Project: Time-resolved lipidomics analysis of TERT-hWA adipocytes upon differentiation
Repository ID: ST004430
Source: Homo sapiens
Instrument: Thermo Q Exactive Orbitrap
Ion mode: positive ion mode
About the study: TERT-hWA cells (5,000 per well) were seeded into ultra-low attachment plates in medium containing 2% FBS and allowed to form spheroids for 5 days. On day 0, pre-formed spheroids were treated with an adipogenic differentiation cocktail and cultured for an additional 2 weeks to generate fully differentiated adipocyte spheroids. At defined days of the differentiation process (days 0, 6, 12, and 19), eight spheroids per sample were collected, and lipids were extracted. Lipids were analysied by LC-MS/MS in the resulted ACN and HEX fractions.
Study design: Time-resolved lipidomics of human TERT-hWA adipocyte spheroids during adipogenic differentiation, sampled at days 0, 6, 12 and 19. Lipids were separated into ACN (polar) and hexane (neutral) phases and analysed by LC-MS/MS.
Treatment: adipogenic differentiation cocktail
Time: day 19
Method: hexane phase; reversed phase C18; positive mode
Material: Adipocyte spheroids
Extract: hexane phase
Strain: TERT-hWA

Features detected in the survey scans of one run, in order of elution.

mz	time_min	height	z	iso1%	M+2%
571.4620	13.92	6.9e4	-	-	-
807.6902	13.92	5.8e4	-	-	-
762.8202	13.92	5.6e4	-	-	-
252.2172	13.92	5.5e4	-	-	-
326.3415	13.92	4.8e4	-	-	-
795.4974	13.96	2.7e5	1	34	-
637.5403	13.96	2.5e5	1	64	-
549.4720	13.96	1.8e5	-	-	-
724.6090	13.96	1.8e5	1	59	-
770.6476	13.96	1.7e5	1	57	-
793.6138	13.96	1.6e5	1	60	-
441.7885	13.96	1.1e5	-	-	-
838.8383	13.96	1.0e5	-	-	-
256.8506	13.96	6.6e4	-	-	-
251.1637	13.96	5.0e4	-	-	-
332.3314	13.96	5.0e4	-	-	-
265.1800	13.96	4.4e4	-	-	-
808.7028	14.01	2.3e5	-	-	-
523.4737	14.01	1.0e5	-	-	-
560.4225	14.01	8.2e4	-	-	-
393.2878	14.01	7.7e4	-	-	-
792.6729	14.01	7.5e4	-	-	-
837.6592	14.01	6.4e4	-	-	-
780.6693	14.01	6.3e4	-	-	-
782.6858	14.01	6.0e4	-	-	-
384.3470	14.01	4.4e4	-	-	-
289.1412	14.01	4.2e4	-	-	-
355.2831	14.05	2.2e5	-	-	-
740.6383	14.05	2.0e5	1	58	-
745.5937	14.05	1.8e5	1	48	-
642.5684	14.05	1.7e5	1	44	-
1050.8018	14.05	1.5e5	-	-	-
698.6217	14.05	1.1e5	-	-	-
806.6861	14.05	9.7e4	-	-	-
411.1724	14.05	8.6e4	-	-	-
832.7027	14.05	7.6e4	-	-	-
313.2353	14.05	4.8e4	-	-	-
271.2269	14.05	4.4e4	-	-	-
381.3409	14.05	4.3e4	-	-	-
402.3581	14.05	4.3e4	-	-	-
798.5726	14.10	1.0e5	-	-	-
812.6458	14.10	5.1e4	-	-	-
285.2426	14.10	4.4e4	-	-	-
263.0817	14.14	5.1e4	-	-	-
694.5974	14.19	1.6e5	-	-	-
732.6133	14.19	1.3e5	-	-	-
737.5717	14.19	6.6e4	-	-	-
465.3778	14.19	6.1e4	-	-	-
408.9183	14.19	5.6e4	-	-	-
751.5638	14.19	5.2e4	-	-	-
356.3891	14.19	4.6e4	-	-	-
316.2122	14.19	4.3e4	-	-	-
288.1807	14.19	4.2e4	-	-	-
288.2172	14.19	4.2e4	-	-	-
780.5939	14.23	1.6e5	-	-	-
701.4102	14.23	1.4e5	1	52	-
808.6225	14.23	9.6e4	-	-	-
448.3510	14.23	4.6e4	-	-	-
284.9936	14.23	4.4e4	-	-	-
685.4366	14.28	2.3e5	-	-	-
746.5418	14.28	1.8e5	-	-	-
751.4980	14.28	1.3e5	-	-	-
785.5486	14.28	8.8e4	-	-	-
699.5537	14.28	8.3e4	-	-	-
562.5208	14.28	5.9e4	-	-	-
631.4919	14.28	5.5e4	-	-	-
400.9035	14.28	4.6e4	-	-	-
280.2123	14.28	3.9e4	-	-	-
351.0997	14.32	1.6e5	1	25	-
317.1153	14.32	1.6e5	-	-	-
253.2163	14.32	3.7e4	-	-	-
349.0605	14.37	4.8e4	-	-	-
823.5340	14.41	9.2e4	-	-	-
807.5617	14.46	2.6e5	1	46	-
802.6065	14.46	2.5e5	1	53	-
415.2727	14.46	7.0e4	-	-	-
830.6373	14.46	6.4e4	-	-	-
538.8001	14.46	5.0e4	-	-	-
439.8725	14.46	3.6e4	-	-	-
689.5128	14.50	2.1e5	1	50	-
571.4363	14.50	7.3e4	-	-	-
606.7877	14.50	4.4e4	-	-	-
266.1966	14.50	4.2e4	-	-	-
806.6098	14.55	2.6e5	1	61	-
783.5334	14.55	2.1e5	1	61	-
799.5077	14.55	1.4e5	1	50	-
358.8544	14.55	4.9e4	-	-	-
883.6770	14.55	4.3e4	-	-	-
317.3055	14.55	3.7e4	-	-	-
429.2615	14.59	4.2e4	-	-	-
455.3142	14.59	3.6e4	-	-	-
304.3003	14.59	3.5e4	-	-	-
857.6642	14.64	2.9e5	1	56	-
350.9876	14.64	6.3e4	-	-	-
427.8472	14.64	5.3e4	-	-	-
719.8546	14.64	5.1e4	-	-	-
285.2984	14.64	4.2e4	-	-	-
332.9996	14.64	3.9e4	-	-	-
271.0332	14.68	5.8e4	-	-	-
311.2562	14.68	5.4e4	-	-	-
